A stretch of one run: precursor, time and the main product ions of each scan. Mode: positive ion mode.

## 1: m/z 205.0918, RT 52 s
# M/Z  abundance
132.081  44
146.057  300
147.061  107
158.007  215
164.111  137
170.056  261
180.013  124
182.976  90
187.140  127
188.026  141
188.043  124
188.073  1000
205.091  817

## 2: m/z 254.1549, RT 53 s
# M/Z  abundance
137.054  53
139.110  69
147.114  33
166.070  64
166.140  31
167.117  168
179.109  28
182.056  59
192.966  36
195.111  1000
209.085  52
209.140  44
220.101  37
220.127  52
220.144  57
225.094  53
235.142  27
237.076  48
237.122  62
237.217  115
238.104  60

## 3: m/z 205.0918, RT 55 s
# M/Z  abundance
118.040  55
132.079  61
141.124  58
142.063  60
144.048  56
146.057  43
159.086  118
161.101  64
169.081  36
186.076  28
188.072  1000
189.073  133
189.082  153
190.076  46

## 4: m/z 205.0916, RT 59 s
# M/Z  abundance
133.095  24
144.070  24
146.059  30
159.089  23
170.059  25
171.073  22
171.100  23
187.098  14
187.974  27
188.026  30
188.070  1000
189.068  118
193.989  31

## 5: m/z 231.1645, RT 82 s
# M/Z  abundance
86.062  185
86.097  1000
97.999  189
115.075  262
118.084  109
119.088  265
123.079  204
153.050  171
197.156  124
207.043  149
211.104  156
213.157  65

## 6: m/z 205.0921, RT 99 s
# M/Z  abundance
118.064  11
146.059  49
147.061  10
159.092  42
170.058  17
188.070  1000
189.074  113
205.096  297

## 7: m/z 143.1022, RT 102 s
# M/Z  abundance
83.019  108
83.084  103
84.088  128
97.100  89
98.102  48
107.084  211
115.075  104
125.051  108
125.095  501
126.037  25
126.096  101
131.973  97
143.106  1000

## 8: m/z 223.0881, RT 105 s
# M/Z  abundance
85.050  478
125.131  359
131.054  565
149.028  1000
177.035  467
177.051  706
183.177  445

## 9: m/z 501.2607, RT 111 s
# M/Z  abundance
157.134  147
158.134  118
184.104  82
203.100  1000
204.104  191
214.101  173
238.120  109
239.119  107
241.082  262
243.123  129
254.126  87
258.105  100
261.074  113
272.135  82
281.162  89
283.091  322
284.100  87
292.051  138
299.171  953
303.136  120
317.054  98
317.145  944
318.141  169
326.161  98
330.175  84
343.049  76
344.171  76
353.184  169
354.117  84
396.171  84
403.113  69
441.205  136
442.198  80
483.251  102
484.244  71
486.176  82

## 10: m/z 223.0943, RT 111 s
# M/Z  abundance
136.047  84
147.074  119
155.117  126
173.121  143
177.053  198
199.026  111
223.093  1000

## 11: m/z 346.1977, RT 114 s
# M/Z  abundance
96.078  173
116.073  234
117.086  94
118.086  586
157.100  186
183.114  769
185.081  277
189.088  140
191.013  205
201.123  586
211.110  358
212.120  127
219.127  49
229.120  1000
230.117  117
231.126  104
300.139  81
312.920  68
328.183  534
329.186  134
336.113  91
341.141  127
346.196  332

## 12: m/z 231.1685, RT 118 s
# M/Z  abundance
117.072  74
132.100  149
137.061  77
153.088  49
194.102  73
195.103  78
213.115  62
215.128  55
231.170  1000

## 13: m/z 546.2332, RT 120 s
# M/Z  abundance
84.045  27
155.082  36
173.090  23
199.073  40
203.101  1000
204.104  152
206.043  24
215.140  27
224.090  21
227.071  33
227.175  33
230.118  51
245.082  39
257.142  32
271.105  22
277.039  22
285.170  27
297.135  24
298.138  37
301.140  28
308.124  37
309.085  29
329.195  26
331.160  80
332.149  21
344.137  68
349.146  37
359.180  27
383.104  33
500.229  31
527.286  72
528.233  29
528.287  24
530.229  30
544.254  32
546.239  292

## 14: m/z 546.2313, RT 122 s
# M/Z  abundance
102.055  83
187.111  66
199.077  112
200.079  51
203.101  1000
204.107  124
213.089  48
215.136  65
230.110  115
231.103  48
235.093  42
245.075  218
246.082  77
251.133  45
253.105  47
255.131  55
256.134  59
262.071  50
262.116  44
270.126  50
276.110  58
280.137  43
282.126  56
316.191  43
331.154  81
333.148  50
344.111  44
344.144  114
345.178  55
356.124  48
383.086  44
404.156  47
441.208  61
527.269  43
528.233  140
546.224  222

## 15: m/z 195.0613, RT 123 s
# M/Z  abundance
121.064  278
163.102  236
179.107  155
195.061  1000

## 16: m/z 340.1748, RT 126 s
# M/Z  abundance
84.040  18
101.070  43
110.071  107
111.070  16
115.082  34
130.049  20
133.060  19
147.078  186
148.079  15
149.927  14
155.094  18
186.083  34
194.086  14
226.119  71
227.101  203
228.103  41
244.129  1000
245.079  39
245.132  103
246.133  19
248.112  28
249.096  29
253.159  23
260.115  22
266.122  193
267.148  17
286.194  16
287.124  21
288.107  101
296.112  21
300.174  24
305.132  85
306.110  16
323.147  115
324.155  18
331.670  38

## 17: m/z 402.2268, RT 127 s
# M/Z  abundance
87.101  96
96.055  115
129.100  192
133.061  1000
147.115  173
157.097  215
171.114  693
187.106  122
189.084  145
191.041  124
213.110  96
216.109  155
223.152  84
225.160  150
229.122  110
232.130  922
233.120  129
241.154  129
242.179  157
244.120  119
257.161  150
260.256  115
270.180  541
271.186  70
289.155  180
290.146  80
292.185  98
300.107  82
303.159  183
316.144  61
319.102  91
338.130  84
343.153  75
365.140  77
385.210  492
397.172  112

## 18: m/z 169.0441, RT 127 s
# M/Z  abundance
95.082  470
106.080  217
110.067  651
126.061  1000
127.072  554
128.142  265
141.052  939
141.136  132
151.059  518

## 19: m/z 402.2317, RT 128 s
# M/Z  abundance
86.098  314
133.057  118
143.104  151
170.044  175
170.077  160
171.112  163
181.052  172
193.109  154
215.099  154
225.161  148
232.123  260
242.183  107
244.131  154
246.142  104
262.124  104
270.181  624
271.171  151
274.941  222
283.110  107
289.150  169
294.153  127
301.918  115
303.129  109
303.172  237
304.119  160
312.063  101
312.154  101
322.051  95
323.044  210
381.116  109
384.184  112
385.109  95
385.225  201
387.178  118
396.097  101
402.234  1000

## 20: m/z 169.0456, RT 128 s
# M/Z  abundance
153.086  152
169.043  1000

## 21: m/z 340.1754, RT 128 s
# M/Z  abundance
86.099  47
97.064  50
110.071  208
111.075  40
119.089  54
130.052  119
132.086  50
145.099  48
147.077  182
155.092  68
167.121  36
181.046  42
183.099  35
205.124  46
208.078  36
220.029  46
225.111  39
226.119  49
227.103  198
236.101  42
243.085  49
244.129  1000
245.131  68
248.107  46
249.098  58
266.126  234
267.131  56
270.095  42
288.104  212
296.116  37
300.175  38
305.137  166
317.686  37
322.160  36
323.146  231
329.694  40

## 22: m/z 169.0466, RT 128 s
# M/Z  abundance
151.075  264
169.048  1000

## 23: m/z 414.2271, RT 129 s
# M/Z  abundance
85.029  12
115.085  15
129.050  15
147.082  28
154.022  15
155.067  17
156.062  14
167.068  19
171.115  17
177.075  16
183.144  32
184.072  18
189.074  13
200.130  16
211.112  13
213.119  59
214.128  30
217.096  24
223.091  48
225.126  15
229.156  13
237.124  18
243.116  13
244.128  1000
245.129  135
256.122  18
268.171  15
269.153  12
309.054  13
309.139  13
331.171  24
342.178  14
354.932  13
363.213  14
412.257  14
414.231  129

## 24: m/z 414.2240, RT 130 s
# M/Z  abundance
103.114  23
116.066  32
147.080  206
148.086  72
150.981  62
156.076  59
169.131  61
171.113  50
172.155  55
181.077  43
183.098  31
184.070  38
187.023  67
197.132  27
199.156  25
201.117  58
203.104  51
206.130  52
213.056  60
213.110  222
215.029  44
223.094  117
224.102  39
227.100  135
244.129  1000
245.139  149
246.136  42
263.033  77
280.166  117
286.185  24
289.093  35
310.197  23
317.178  65
319.098  58
379.225  35
397.205  31

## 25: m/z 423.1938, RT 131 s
# M/Z  abundance
84.040  32
101.074  25
102.056  42
155.110  41
165.096  26
166.098  55
171.809  13
177.101  26
180.055  55
183.103  42
187.105  90
201.123  44
212.115  25
213.206  12
218.141  25
221.081  24
223.031  43
223.057  26
223.094  1000
224.100  198
225.071  129
225.110  188
225.904  10
233.088  43
239.073  36
244.138  45
246.077  32
247.113  36
251.128  30
255.093  45
313.215  30
346.007  37
405.100  30
415.072  27

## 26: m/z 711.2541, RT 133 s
# M/Z  abundance
119.089  257
167.079  222
185.094  331
197.084  331
199.105  356
220.105  230
227.044  257
244.149  261
250.125  343
278.143  261
296.129  748
320.130  209
321.153  304
326.193  239
329.025  222
339.168  370
340.092  248
340.167  226
342.158  209
344.187  856
345.182  383
347.135  309
365.134  217
369.006  213
413.202  1000
414.220  348
425.098  239
433.183  257
450.147  209
468.219  217
477.195  235
478.181  217
594.251  291
613.298  356
693.236  252
709.274  296

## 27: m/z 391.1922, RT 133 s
# M/Z  abundance
98.059  91
101.072  97
118.075  103
147.070  133
160.078  64
171.113  81
179.072  56
185.078  73
191.037  87
216.088  67
217.149  101
219.123  45
221.064  59
223.097  158
227.088  64
228.105  36
233.139  52
234.157  76
238.087  120
244.124  776
245.128  248
246.122  53
253.149  64
270.182  109
274.121  51
321.007  29
344.206  75
355.191  36
370.208  60
371.247  44
387.255  60
388.308  56
389.164  45
391.193  1000

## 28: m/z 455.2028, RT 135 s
# M/Z  abundance
84.081  42
104.064  44
120.062  39
169.130  39
170.051  34
170.132  32
172.122  40
181.085  34
195.086  37
197.131  43
209.090  26
215.106  57
215.139  1000
216.143  135
227.072  33
229.162  26
239.068  27
241.103  46
243.113  35
244.126  40
251.133  50
255.115  51
256.121  72
257.097  33
257.134  28
264.813  24
267.131  62
297.126  47
301.149  36
306.104  30
311.166  37
338.129  74
343.187  30
449.889  26
452.244  34
453.172  38

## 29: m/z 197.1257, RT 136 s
# M/Z  abundance
95.127  48
98.058  52
139.074  40
166.067  41
169.136  107
179.107  32
181.089  102
182.055  39
197.127  1000

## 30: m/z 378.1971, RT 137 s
# M/Z  abundance
116.070  994
117.072  101
136.072  160
164.058  80
169.163  50
181.079  111
181.097  71
186.998  70
193.143  49
199.090  58
209.071  91
215.151  74
221.112  50
230.159  56
233.095  61
235.117  61
235.143  619
236.150  199
244.118  113
247.008  47
247.120  76
261.107  62
263.139  1000
264.142  329
265.145  64
267.118  86
282.097  61
289.105  53
294.132  59
294.176  65
317.036  62
319.188  64
341.211  68
343.086  61
376.175  86
376.205  46

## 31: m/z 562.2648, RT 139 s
# M/Z  abundance
125.130  47
142.124  35
152.099  46
171.113  35
173.127  34
183.106  36
185.125  33
187.093  56
187.147  75
197.141  39
201.121  60
203.101  127
215.130  68
217.118  1000
231.096  279
288.188  137
289.192  47
296.196  121
297.212  35
299.105  56
314.205  103
316.159  48
316.187  34
327.165  53
330.205  101
331.199  62
339.144  37
344.179  124
345.011  35
348.141  126
429.234  82
441.206  37
481.197  39
560.245  39
560.292  300
562.270  874

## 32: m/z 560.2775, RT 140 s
# M/Z  abundance
137.059  28
181.095  25
197.128  42
199.101  31
203.102  28
211.144  28
215.141  50
217.116  1000
218.115  92
224.105  29
225.088  26
231.060  36
231.095  140
232.096  28
233.133  39
249.069  34
267.135  53
269.110  25
281.133  24
283.152  59
285.166  31
288.193  53
299.055  24
299.101  26
299.142  47
303.217  25
316.156  25
329.151  39
330.205  40
344.176  27
348.133  41
358.118  25
379.195  29
441.230  29
544.243  32
558.182  33

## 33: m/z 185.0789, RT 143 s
# M/Z  abundance
86.093  89
97.987  73
107.083  116
110.071  93
114.093  76
125.055  163
125.073  105
151.071  61
153.052  163
153.814  27
154.056  53
155.038  26
161.965  70
163.116  102
166.091  121
167.090  118
168.150  60
169.088  314
185.081  1000

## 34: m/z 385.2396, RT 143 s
# M/Z  abundance
110.066  48
136.092  52
139.083  40
159.071  38
168.075  48
169.138  71
181.102  65
183.147  251
184.157  40
189.120  56
195.075  54
196.071  58
197.127  84
199.113  69
208.092  54
211.144  147
212.147  40
213.134  39
217.119  50
229.151  72
241.141  58
244.170  103
245.118  36
245.159  68
246.171  47
250.117  39
259.068  112
260.086  42
277.086  41
286.175  388
287.184  41
311.217  52
363.172  42
367.168  44
380.963  36
385.245  1000

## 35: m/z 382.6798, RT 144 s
# M/Z  abundance
84.082  66
102.052  102
115.094  75
167.079  245
169.134  177
176.091  65
178.048  245
181.095  124
183.150  222
185.089  204
195.077  345
196.059  181
211.144  176
213.087  337
217.128  244
226.146  129
231.089  76
241.061  65
244.166  844
245.126  75
245.188  75
246.168  76
250.189  65
259.075  1000
260.072  132
261.072  78
264.133  112
267.143  63
277.088  241
286.175  555
296.168  73
310.215  117
328.160  108
341.680  65
356.128  132
373.691  80

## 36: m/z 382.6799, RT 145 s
# M/Z  abundance
84.086  100
115.039  297
130.081  125
147.110  182
155.089  104
167.076  403
176.035  115
178.053  264
181.078  125
183.146  170
189.124  231
195.079  262
196.060  479
196.109  115
197.132  323
211.091  133
211.137  350
217.129  407
224.104  114
225.019  141
244.166  1000
245.128  145
245.170  464
249.085  133
252.113  245
252.173  102
259.076  567
260.058  161
260.075  227
261.059  110
264.134  143
277.083  247
286.176  614
329.138  121
381.129  153
381.163  102

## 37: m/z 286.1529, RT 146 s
# M/Z  abundance
86.095  1000
99.045  171
116.062  182
118.090  371
129.097  185
133.066  485
139.110  191
156.073  129
157.087  132
163.114  185
171.109  841
175.106  765
176.069  153
189.131  144
191.069  200
210.127  174
213.044  156
213.090  565
214.072  235
214.095  247
215.146  224
216.146  185
225.122  162
230.114  353
233.081  165
239.118  179
243.136  347
243.981  156
245.127  215
249.115  177
249.135  171
250.107  197
257.030  141
269.134  191
282.184  144
286.156  132

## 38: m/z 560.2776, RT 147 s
# M/Z  abundance
86.097  37
137.057  21
173.129  32
175.078  26
183.146  70
185.086  24
203.099  78
210.077  23
211.143  32
213.158  20
215.132  71
217.117  1000
218.120  135
227.088  40
229.133  26
231.097  283
232.093  52
235.100  27
243.118  20
247.063  23
267.125  36
283.151  22
290.080  27
300.158  28
316.127  31
316.152  28
316.188  150
330.154  23
330.196  51
332.213  47
344.118  26
344.177  82
391.124  37
457.215  23
483.185  23
542.269  29

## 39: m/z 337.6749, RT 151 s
# M/Z  abundance
102.055  37
120.078  31
131.050  43
136.079  26
138.991  35
143.075  41
143.118  473
144.113  29
147.074  44
148.074  44
171.075  27
171.113  206
172.119  32
178.046  27
197.108  33
199.095  29
206.052  52
221.104  29
227.105  194
228.107  55
233.126  55
234.140  49
244.062  30
244.129  1000
245.131  133
252.152  32
261.119  98
268.144  25
268.165  51
285.175  27
290.121  25
290.143  26
293.164  42
304.017  36
313.204  31
319.071  33

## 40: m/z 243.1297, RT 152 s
# M/Z  abundance
84.032  71
86.097  119
97.106  64
121.100  73
123.078  79
132.103  202
141.086  77
143.112  112
167.108  54
171.987  62
173.149  75
185.120  77
191.111  43
195.122  62
197.102  89
197.130  502
197.942  22
198.112  34
206.123  58
207.137  169
208.100  60
208.135  51
225.076  27
225.118  197
227.108  53
227.177  65
243.133  1000

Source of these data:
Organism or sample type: Mus musculus
Acquired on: maXis
Preparation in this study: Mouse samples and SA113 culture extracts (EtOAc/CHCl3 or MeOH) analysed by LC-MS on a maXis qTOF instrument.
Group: G1
Project: Staphylococcus aureus SA113 - Mice atopic dermatitis experiments
MassIVE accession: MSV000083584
